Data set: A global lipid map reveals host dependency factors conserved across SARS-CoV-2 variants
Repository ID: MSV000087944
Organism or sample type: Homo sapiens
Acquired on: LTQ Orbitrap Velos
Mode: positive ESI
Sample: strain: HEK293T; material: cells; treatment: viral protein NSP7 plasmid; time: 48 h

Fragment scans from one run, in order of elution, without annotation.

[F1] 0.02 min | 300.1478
> 111.0450=3.3
> 129.1391=8.0
> 265.1804=1.5
> 281.2434=21.5
> 282.2278=98.2
> 283.2510=100.0

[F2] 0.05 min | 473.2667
> 128.8815=28.9
> 209.1237=40.3
> 212.1550=50.2
> 267.2312=48.2
> 278.8576=32.6
> 286.0868=32.1
> 309.0508=98.5
> 374.1774=38.0
> 386.8251=26.4
> 405.0847=42.2
> 417.1028=28.7
> 428.4436=58.2
> 436.9166=32.9
> 455.2025=100.0

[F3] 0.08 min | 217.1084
> 83.1129=5.5
> 111.0970=12.8
> 128.0831=7.8
> 129.1266=8.7
> 155.0764=72.5
> 173.1339=93.7
> 173.8423=5.0
> 199.1531=100.0

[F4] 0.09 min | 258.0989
> 93.9593=1.6
> 213.7722=1.5
> 258.0973=100.0

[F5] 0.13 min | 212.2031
> 72.0949=65.1
> 119.0679=3.3
> 127.1674=22.6
> 136.1577=59.8
> 138.1229=21.8
> 178.7909=36.4
> 194.1348=46.5
> 195.1954=100.0

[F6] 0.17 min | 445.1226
> 133.1248=2.3
> 197.1685=2.7
> 329.1649=4.6
> 341.0479=12.4
> 361.3487=3.7
> 363.0562=8.0
> 363.9214=2.0
> 385.0904=4.2
> 427.3067=10.5
> 428.2521=18.6
> 429.0975=100.0
> 433.7376=4.9
> 436.0607=3.6
> 436.8146=2.4

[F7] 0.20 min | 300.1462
> 67.0635=3.0
> 208.0242=20.1
> 209.0928=12.3
> 226.2738=23.3
> 239.2553=24.0
> 243.2026=12.8
> 271.3224=39.2
> 272.2401=6.4
> 282.2390=52.2
> 283.2657=100.0

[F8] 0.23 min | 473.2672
> 138.0387=44.5
> 195.0872=32.0
> 267.2567=38.6
> 312.3266=38.4
> 333.1614=28.1
> 342.2565=52.1
> 369.2803=33.8
> 383.1972=30.2
> 391.2161=73.7
> 393.1949=22.3
> 413.1928=100.0
> 414.2546=77.7
> 425.3767=41.3
> 437.3620=36.7

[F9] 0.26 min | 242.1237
> 141.0985=2.2
> 142.1687=15.6
> 182.0654=26.4
> 210.1093=5.9
> 224.2809=90.4
> 225.1519=100.0

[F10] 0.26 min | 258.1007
> 94.9477=1.6
> 99.9949=1.9
> 132.1490=1.6
> 137.8598=1.8
> 215.9528=1.6
> 220.7765=1.6
> 227.1009=1.7
> 244.7550=1.5
> 249.1263=1.6
> 258.0972=100.0

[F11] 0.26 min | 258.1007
> 166.1659=77.2
> 216.2635=81.5
> 240.1743=100.0
> 241.2106=4.0

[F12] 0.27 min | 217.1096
> 93.1304=5.9
> 110.9769=24.3
> 113.0993=6.5
> 129.1574=34.1
> 143.1902=16.0
> 155.0973=51.1
> 157.9024=4.9
> 159.1889=3.4
> 173.1299=100.0
> 199.1912=51.8

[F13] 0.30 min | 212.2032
> 58.9260=5.8
> 125.1256=9.2
> 136.1163=100.0
> 152.0976=30.2
> 180.0901=36.7
> 194.1858=59.4
> 195.1499=46.2

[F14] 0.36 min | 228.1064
> 100.0013=2.8
> 129.0049=3.3
> 129.1044=2.8
> 172.1047=2.5
> 202.8914=4.6
> 213.0050=2.7
> 221.9564=2.7
> 224.1245=2.8
> 228.1060=100.0

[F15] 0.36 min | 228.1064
> 115.0155=3.8
> 170.1703=18.4
> 174.8184=7.5
> 196.0255=15.0
> 211.2005=100.0

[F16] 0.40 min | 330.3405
> 103.8492=1.1
> 104.9929=1.0
> 105.0131=0.9
> 114.9032=0.9
> 115.9769=0.8
> 119.9738=0.9
> 129.0895=0.9
> 145.1042=1.5
> 186.0589=1.8
> 236.2708=0.9
> 307.7590=1.0
> 330.3382=100.0

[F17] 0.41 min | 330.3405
> 103.0319=24.1
> 175.0443=75.9
> 184.1711=24.7
> 207.1761=28.0
> 218.2221=100.0
> 224.0930=26.2
> 238.1146=24.1
> 251.2063=75.9
> 254.0675=28.8
> 270.1012=27.0
> 295.2325=35.5
> 298.2098=32.2
> 312.3242=91.2
> 314.1996=22.2

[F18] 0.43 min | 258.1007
> 99.9990=1.4
> 109.9194=1.6
> 118.9385=1.4
> 174.1789=1.5
> 243.2884=1.6
> 258.0972=100.0

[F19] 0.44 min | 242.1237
> 80.9971=2.7
> 84.0990=4.3
> 100.1362=5.4
> 109.0521=2.0
> 129.1197=11.6
> 200.1973=20.4
> 206.2105=2.7
> 207.1647=26.7
> 224.2664=100.0
> 225.2570=54.9

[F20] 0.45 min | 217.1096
> 81.0732=10.8
> 111.0009=7.6
> 155.1192=74.1
> 155.8652=28.6
> 173.1838=100.0
> 199.0640=86.5

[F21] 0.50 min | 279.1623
> 139.1484=13.0
> 149.1069=77.8
> 159.1713=7.5
> 167.0146=16.2
> 169.2086=13.6
> 184.1088=17.9
> 195.1688=8.0
> 197.0416=5.1
> 205.1252=100.0
> 221.1262=22.3
> 250.3108=14.9
> 251.0202=25.7
> 261.2848=52.2
> 262.2131=21.0

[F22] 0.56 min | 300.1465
> 80.9837=12.1
> 137.0264=10.6
> 144.1037=13.2
> 148.1573=12.5
> 154.1179=5.1
> 183.0992=7.0
> 218.0160=17.9
> 229.1598=7.0
> 242.1621=15.8
> 258.2576=10.9
> 269.3211=5.6
> 282.3229=26.6
> 283.2334=100.0

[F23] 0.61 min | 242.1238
> 81.0174=59.1
> 142.1696=89.8
> 197.1768=56.0
> 214.2486=100.0

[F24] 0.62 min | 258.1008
> 100.9156=1.7
> 108.1161=1.5
> 130.9370=1.6
> 231.2076=1.9
> 258.0971=100.0

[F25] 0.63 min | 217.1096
> 111.0948=8.7
> 125.1694=11.1
> 129.0841=3.9
> 143.0386=11.3
> 155.1548=31.2
> 158.1225=11.7
> 173.1604=72.6
> 199.1484=100.0

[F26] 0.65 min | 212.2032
> 80.9210=11.5
> 138.0659=16.1
> 140.1537=16.4
> 141.0567=26.2
> 151.1382=31.6
> 152.1404=100.0
> 156.1905=16.1
> 170.9533=20.2
> 179.2274=21.7
> 184.2173=83.3
> 195.1960=26.0

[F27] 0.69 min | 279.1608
> 135.0439=49.0
> 149.0242=53.5
> 211.8771=52.3
> 220.9717=100.0
> 254.7211=49.2
> 275.8560=53.6

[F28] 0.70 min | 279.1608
> 59.0505=4.1
> 127.1616=7.6
> 140.9111=7.8
> 148.8395=9.6
> 153.1711=6.4
> 163.1479=10.7
> 173.1758=12.2
> 177.1083=16.6
> 196.9689=4.9
> 205.1031=100.0
> 209.1645=11.8
> 220.0838=4.2
> 221.0926=12.5
> 261.2697=42.0

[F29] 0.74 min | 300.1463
> 123.0368=22.1
> 125.1319=5.5
> 159.0857=25.6
> 179.1579=9.3
> 199.0719=6.2
> 218.1148=2.5
> 240.2439=8.8
> 265.2896=15.3
> 281.1837=24.4
> 282.2528=33.1
> 283.3549=100.0

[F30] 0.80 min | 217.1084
> 123.0814=3.6
> 155.0604=63.0
> 158.0358=10.5
> 173.1013=100.0
> 199.1725=77.5

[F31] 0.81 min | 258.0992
> 109.9657=1.5
> 184.1444=1.7
> 202.2414=1.8
> 258.0975=100.0

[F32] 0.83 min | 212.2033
> 112.0927=3.1
> 127.1626=10.8
> 138.1269=12.1
> 140.1464=18.3
> 153.1633=7.5
> 154.0287=10.0
> 167.1888=7.2
> 179.0981=34.3
> 194.0248=7.5
> 195.1071=100.0
> 203.8347=23.9

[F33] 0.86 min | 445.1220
> 284.0479=2.5
> 339.3883=3.4
> 341.1532=10.1
> 356.4353=2.8
> 360.9829=3.2
> 363.3888=15.6
> 371.3615=1.9
> 387.2813=7.0
> 405.8733=4.5
> 411.4433=2.1
> 427.4385=11.2
> 428.2806=19.4
> 429.1440=100.0
> 436.8565=2.7

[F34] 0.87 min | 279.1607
> 99.9096=33.4
> 139.9977=32.4
> 144.0181=36.1
> 220.9716=100.0
> 222.8166=31.8
> 224.2165=41.1

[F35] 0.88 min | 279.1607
> 110.9372=7.7
> 122.0360=4.4
> 148.9424=42.7
> 164.1030=10.9
> 169.1569=9.9
> 175.2249=15.9
> 199.2260=7.5
> 203.2308=17.9
> 205.0632=100.0
> 219.0377=10.7
> 221.0801=17.3
> 243.1770=38.0
> 251.1585=11.3
> 261.1743=63.4

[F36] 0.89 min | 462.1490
> 281.0883=2.1
> 282.2385=2.8
> 287.0191=2.2
> 307.3416=5.1
> 316.9991=2.0
> 346.3124=2.3
> 348.3570=2.3
> 378.0090=3.6
> 404.3506=7.7
> 429.1984=3.6
> 437.0139=2.2
> 443.4243=10.7
> 444.3479=15.4
> 445.1682=100.0

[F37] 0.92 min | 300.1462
> 140.9003=10.9
> 169.0097=5.5
> 189.2388=3.4
> 240.2898=23.6
> 265.2196=17.3
> 268.3319=71.1
> 282.2652=100.0
> 283.1346=44.6

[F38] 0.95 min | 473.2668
> 257.3178=66.3
> 339.0631=15.4
> 343.1161=26.4
> 343.7757=40.3
> 370.1042=66.8
> 372.0118=57.1
> 386.6779=18.9
> 391.0001=26.2
> 413.4864=30.8
> 415.1125=100.0
> 425.3533=25.9
> 429.1036=15.8
> 446.2996=49.3
> 464.9078=66.6

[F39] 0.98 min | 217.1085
> 83.1088=3.7
> 125.1523=8.4
> 143.1655=1.8
> 155.0664=87.6
> 173.1619=100.0
> 175.8562=38.7
> 189.1886=4.5
> 199.2047=61.8

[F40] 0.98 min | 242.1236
> 88.0919=3.2
> 105.9748=30.6
> 135.1251=9.6
> 142.1199=2.5
> 164.9900=16.1
> 169.0687=8.1
> 196.2139=16.9
> 205.2303=7.2
> 225.1855=100.0

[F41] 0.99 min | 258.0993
> 159.0054=1.8
> 160.1348=1.6
> 203.8693=1.7
> 258.0972=100.0

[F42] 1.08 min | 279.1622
> 144.1094=38.1
> 145.0786=62.0
> 149.0247=81.7
> 165.0247=45.2
> 165.9613=41.5
> 166.0259=44.1
> 197.0653=37.1
> 213.9519=44.4
> 215.9435=36.3
> 220.9727=100.0
> 255.0079=37.4
> 257.8525=36.9

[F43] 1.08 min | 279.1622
> 105.0518=3.4
> 149.1199=11.9
> 159.1646=3.9
> 173.2010=4.9
> 195.2086=13.8
> 203.7679=2.3
> 205.1479=100.0
> 221.0417=18.4
> 223.1530=3.4
> 243.2292=14.2
> 250.9967=23.0
> 261.3246=39.8

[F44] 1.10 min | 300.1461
> 74.9351=3.1
> 85.0184=9.0
> 88.0434=9.8
> 102.0961=5.5
> 217.9138=6.9
> 241.0876=10.7
> 259.0313=31.4
> 264.1542=13.4
> 281.8589=22.8
> 283.1888=100.0

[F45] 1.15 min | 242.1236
> 93.0697=11.5
> 142.1605=21.4
> 154.1555=17.7
> 197.9526=7.9
> 205.2291=36.3
> 210.8164=3.0
> 225.1470=100.0

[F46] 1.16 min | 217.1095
> 111.0756=9.9
> 133.0281=2.5
> 155.0800=26.4
> 157.2035=24.4
> 158.0524=4.5
> 173.1838=100.0
> 199.1234=35.9
> 200.1895=7.6

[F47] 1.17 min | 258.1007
> 104.9624=1.8
> 112.0812=1.7
> 114.8713=1.7
> 118.0424=1.7
> 160.0554=1.6
> 168.1404=1.9
> 168.2076=1.9
> 169.1538=1.6
> 185.0526=1.7
> 194.8674=1.9
> 238.2301=2.1
> 240.1985=1.7
> 243.1545=1.8
> 258.0969=100.0

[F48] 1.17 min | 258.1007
> 126.0659=3.9
> 130.0887=12.8
> 154.1447=10.7
> 171.1539=17.5
> 240.7795=100.0

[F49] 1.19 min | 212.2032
> 88.0127=7.8
> 136.0643=100.0
> 150.1973=22.0
> 152.1729=10.3
> 155.1606=9.8
> 179.1010=43.3
> 180.1998=23.0
> 194.2127=72.6
> 195.1378=15.6

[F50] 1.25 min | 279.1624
> 129.0359=5.0
> 135.0438=7.1
> 147.1688=8.2
> 149.0403=30.7
> 191.1692=2.4
> 205.1714=100.0
> 219.1760=26.4
> 221.0507=11.7
> 223.2350=6.2
> 237.1782=7.6
> 261.1772=42.3
> 261.8870=11.6

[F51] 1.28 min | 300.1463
> 90.0170=2.1
> 110.0969=1.4
> 113.0876=6.2
> 196.2435=4.3
> 200.0627=13.3
> 213.1339=1.7
> 228.1912=8.5
> 254.3109=17.1
> 258.8040=9.1
> 268.3385=39.7
> 282.2953=48.9
> 283.2134=100.0

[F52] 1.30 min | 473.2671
> 137.0240=12.6
> 181.0166=24.3
> 253.1073=12.8
> 265.0800=59.4
> 309.9952=25.9
> 329.8999=12.0
> 341.2187=18.8
> 365.0945=32.1
> 385.2508=23.6
> 387.9854=30.3
> 390.9926=15.8
> 413.6523=23.2
> 415.0873=100.0
> 456.1803=82.3

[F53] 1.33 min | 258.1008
> 94.0677=1.5
> 103.9564=1.7
> 134.9380=1.7
> 144.9202=1.7
> 195.1848=1.5
> 221.8804=1.7
> 258.0977=100.0

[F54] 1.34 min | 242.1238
> 124.0909=12.2
> 142.0988=3.1
> 179.2201=3.6
> 184.1390=11.5
> 207.2033=31.0
> 224.2362=100.0

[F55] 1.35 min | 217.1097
> 99.0323=5.4
> 107.1042=7.6
> 111.1139=7.7
> 129.1355=8.5
> 155.1202=100.0
> 158.1990=16.1
> 173.1518=76.5

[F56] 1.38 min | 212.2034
> 123.1061=31.6
> 136.0755=100.0
> 152.1306=5.4
> 154.1034=7.8
> 180.2139=20.9
> 194.2445=45.5

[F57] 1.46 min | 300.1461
> 121.0737=2.4
> 129.1011=13.7
> 156.9984=2.0
> 199.0370=8.7
> 212.0802=8.6
> 241.0659=4.7
> 244.2742=12.4
> 255.9811=8.7
> 259.0899=6.0
> 264.2181=19.1
> 268.3117=100.0
> 273.2866=9.8
> 282.1494=37.8
> 283.3188=63.8

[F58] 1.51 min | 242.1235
> 111.0284=5.1
> 124.0381=9.5
> 125.0640=5.7
> 134.1070=16.1
> 166.2174=7.8
> 207.0509=26.8
> 224.1108=100.0
> 225.1587=60.5

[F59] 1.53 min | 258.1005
> 96.9775=1.6
> 116.8396=1.6
> 211.0092=1.9
> 212.7580=1.8
> 241.9278=2.4
> 244.8366=1.7
> 258.0973=100.0

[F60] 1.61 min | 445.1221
> 303.0173=2.0
> 318.6879=2.2
> 320.9036=3.4
> 325.1040=5.1
> 339.1349=4.3
> 341.0622=9.0
> 360.7677=2.0
> 362.8888=14.1
> 364.0809=4.8
> 387.1242=2.3
> 427.4960=5.8
> 429.1675=100.0
> 433.6918=5.9
> 436.7018=7.9

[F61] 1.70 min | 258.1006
> 91.8628=1.6
> 99.9997=1.9
> 115.8974=2.1
> 134.9240=1.6
> 175.9134=1.7
> 176.1080=2.0
> 209.9603=1.7
> 250.0817=1.8
> 258.0974=100.0

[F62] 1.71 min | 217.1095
> 89.1055=6.3
> 125.0935=4.1
> 129.1336=9.2
> 153.1055=5.4
> 155.1207=37.0
> 158.1228=6.9
> 173.2124=100.0
> 198.1214=2.0
> 199.2249=83.3
> 200.1750=5.2

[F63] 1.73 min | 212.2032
> 106.0347=5.7
> 106.9091=96.0
> 136.1111=100.0
> 152.0952=44.6
> 154.1715=63.7
> 157.0707=6.9
> 179.2017=72.5
> 194.1472=94.7

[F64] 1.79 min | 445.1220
> 217.1490=3.0
> 223.0894=4.3
> 238.1929=2.4
> 283.2364=3.2
> 341.0590=11.2
> 360.1656=2.5
> 363.0363=22.1
> 369.2824=2.4
> 372.2839=2.5
> 384.1917=10.4
> 410.1753=3.3
> 426.9087=3.8
> 428.4294=17.4
> 429.1339=100.0

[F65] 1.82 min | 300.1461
> 98.1193=4.9
> 128.1434=12.0
> 135.1288=26.3
> 208.2075=19.6
> 213.2318=17.6
> 214.8446=4.0
> 217.1618=4.7
> 225.2787=39.8
> 225.9744=3.8
> 281.2592=8.9
> 283.2828=100.0

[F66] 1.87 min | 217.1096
> 81.1091=6.3
> 111.0743=9.6
> 125.1220=9.4
> 129.0545=7.8
> 131.0284=12.3
> 154.9933=32.3
> 158.0352=4.3
> 161.2051=3.5
> 173.0732=100.0
> 189.1643=4.0
> 199.1535=94.2

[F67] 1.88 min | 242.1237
> 131.0818=5.5
> 142.1107=22.2
> 151.1142=22.3
> 185.9933=4.2
> 191.1014=17.3
> 195.2370=9.4
> 197.9272=12.5
> 207.0650=7.6
> 225.2160=100.0

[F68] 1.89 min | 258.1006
> 126.1430=2.0
> 128.1449=1.8
> 174.1915=1.9
> 174.8727=1.8
> 258.0972=100.0

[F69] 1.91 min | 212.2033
> 136.1740=81.9
> 137.1771=32.0
> 169.9770=23.9
> 195.1198=100.0

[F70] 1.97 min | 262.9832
> 104.9744=45.9
> 123.0235=35.5
> 127.1504=4.3
> 132.1666=10.8
> 205.1844=25.8
> 222.2151=3.5
> 245.2310=100.0

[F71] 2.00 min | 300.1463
> 126.0833=4.9
> 146.1681=6.0
> 149.1313=11.1
> 163.0085=5.8
> 178.0989=9.6
> 197.1659=19.6
> 198.8051=35.5
> 227.1875=24.1
> 240.0869=18.7
> 241.1922=15.4
> 269.3279=11.6
> 274.0697=16.3
> 282.2934=49.6
> 283.3301=100.0

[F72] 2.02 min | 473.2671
> 210.0286=21.2
> 267.2269=39.6
> 291.1554=19.7
> 328.3117=19.7
> 369.1248=13.5
> 385.3810=27.4
> 405.0173=14.4
> 415.2375=46.9
> 427.7596=75.4
> 452.2502=56.7
> 453.4897=18.6
> 455.6578=100.0
> 460.5163=66.4
> 462.3560=35.5

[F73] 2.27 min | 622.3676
> 177.0864=2.7
> 221.1634=2.1
> 229.7837=2.3
> 235.0907=2.2
> 251.7673=1.9
> 273.7673=1.7
> 309.2129=1.9
> 353.2146=1.7
> 569.3710=3.4
> 587.3370=6.8
> 591.1620=2.8
> 604.6168=16.8
> 605.3795=100.0
> 613.0226=10.1

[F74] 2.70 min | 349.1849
> 123.0590=7.7
> 173.2115=8.5
> 205.0965=4.9
> 217.1906=15.8
> 233.1584=10.9
> 243.2686=7.2
> 286.3283=6.1
> 303.8376=9.5
> 305.2271=25.2
> 331.3618=31.9
> 332.2244=8.0
> 339.3995=5.1
> 340.4236=100.0
> 341.2726=4.8

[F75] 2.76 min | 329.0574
> 98.9846=43.6
> 106.0436=7.2
> 111.8563=6.2
> 119.9933=11.8
> 176.9903=6.2
> 192.8587=6.1
> 195.8269=7.1
> 221.9314=6.1
> 266.0544=7.6
> 268.1923=100.0
> 268.2651=7.4
> 287.1627=6.6
> 293.1961=6.7
> 311.2064=24.3

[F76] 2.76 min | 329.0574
> 120.0127=3.8
> 176.7942=3.7
> 226.2394=4.5
> 237.2999=3.8
> 241.2517=3.6
> 251.1149=8.2
> 253.1235=20.6
> 268.2292=67.2
> 270.2185=2.9
> 271.0771=7.9
> 286.1019=3.1
> 293.2835=4.0
> 311.2366=100.0
> 312.2971=6.9

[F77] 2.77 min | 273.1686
> 99.0876=18.6
> 129.0253=32.1
> 135.1768=22.2
> 157.1587=37.4
> 159.1821=41.8
> 182.9522=21.7
> 184.9776=71.2
> 201.2447=15.5
> 215.1746=29.2
> 228.9341=29.4
> 237.1967=39.6
> 241.2744=32.9
> 243.1340=22.6
> 255.2329=100.0

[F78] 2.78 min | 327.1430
> 89.0689=32.8
> 99.0860=6.3
> 133.0604=100.0
> 141.1371=6.6
> 175.0298=8.1
> 177.0515=25.5
> 239.1849=8.7
> 250.9778=37.4
> 253.2404=7.0
> 265.1934=6.7
> 266.2763=11.4
> 283.1669=20.6
> 291.2444=10.4
> 309.1511=39.7

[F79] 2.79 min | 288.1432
> 78.9183=7.0
> 132.0533=40.9
> 161.0794=14.8
> 181.9753=100.0
> 196.1948=46.8
> 213.2162=15.3
> 230.2405=15.3
> 242.2847=7.9
> 246.3125=38.0
> 269.3332=41.8
> 271.2142=49.8

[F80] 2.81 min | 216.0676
> 87.1069=12.0
> 116.1302=3.3
> 127.9440=100.0
> 133.1363=9.4
> 141.1815=13.3
> 147.1456=20.3
> 170.1812=12.7
> 172.9510=8.5
> 180.1231=3.0
> 185.1440=58.5
> 188.1565=35.0
> 195.1282=4.9
> 198.1281=12.9
> 199.1420=25.4

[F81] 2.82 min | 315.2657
> 254.2128=100.0
> 315.2656=36.5

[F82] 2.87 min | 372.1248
> 101.0118=5.7
> 102.1356=100.0
> 119.9230=7.7
> 129.0784=4.8
> 130.0612=8.5
> 177.0365=6.5
> 259.3128=9.9
> 271.0183=5.6
> 290.2338=6.3
> 302.1683=34.6
> 314.2846=7.1
> 328.2253=4.9
> 354.1473=21.7
> 355.2440=31.9

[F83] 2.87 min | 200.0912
> 93.8910=1.8
> 121.9927=1.7
> 131.8487=1.8
> 135.0715=1.7
> 137.9013=1.8
> 200.0909=100.0

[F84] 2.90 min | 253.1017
> 121.1282=4.9
> 130.1442=43.9
> 133.1018=2.8
> 139.1545=19.3
> 164.0704=2.0
> 184.0501=30.0
> 195.1754=9.3
> 209.2639=10.3
> 217.1263=47.1
> 221.2240=34.4
> 225.7808=3.6
> 235.2289=100.0
> 236.2048=8.9

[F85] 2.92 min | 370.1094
> 119.9296=32.9
> 227.1706=37.6
> 252.2445=21.0
> 270.9173=100.0
> 276.0930=13.4
> 309.3300=12.1
> 310.3402=40.9
> 312.2151=48.1
> 326.1918=14.9
> 334.2317=19.9
> 338.3196=63.6
> 352.3781=76.5
> 353.2951=49.3
> 361.2625=19.1

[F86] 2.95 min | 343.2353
> 116.0505=2.9
> 199.2393=10.4
> 201.1589=100.0
> 243.2043=2.2
> 245.3114=1.0
> 261.0954=1.0
> 268.2426=1.1
> 282.2823=31.8
> 297.2044=1.8
> 311.3361=2.3
> 325.2820=4.3

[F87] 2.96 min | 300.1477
> 85.1077=3.4
> 129.0512=2.9
> 194.1083=6.8
> 203.2088=13.1
> 226.2259=6.6
> 227.2010=2.9
> 228.2160=5.3
> 254.3210=5.2
> 265.2974=10.3
> 268.2206=26.7
> 268.8751=3.6
> 281.3299=15.0
> 282.2144=38.6
> 283.2073=100.0

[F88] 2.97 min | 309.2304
> 57.0753=1.9
> 58.9984=21.8
> 117.0484=94.3
> 133.1308=2.0
> 173.1410=1.7
> 175.0910=100.0
> 193.1232=22.4
> 233.1733=37.2
> 251.1663=23.5
> 252.2842=1.8
> 259.3053=2.3
> 264.1789=2.4
> 265.2318=3.3
> 291.2462=18.9

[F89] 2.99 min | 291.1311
> 69.0895=6.6
> 95.0383=9.5
> 111.1062=12.3
> 113.0620=4.7
> 150.9174=5.0
> 163.1588=16.0
> 227.0929=6.8
> 231.2469=11.3
> 232.2550=6.0
> 249.1768=12.5
> 250.8113=4.7
> 255.0942=5.3
> 273.1877=100.0
> 273.9996=7.4

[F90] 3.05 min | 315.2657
> 254.2129=100.0
> 315.2655=18.4

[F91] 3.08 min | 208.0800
> 91.0689=0.8
> 126.0550=1.5
> 136.9483=0.7
> 208.0800=100.0
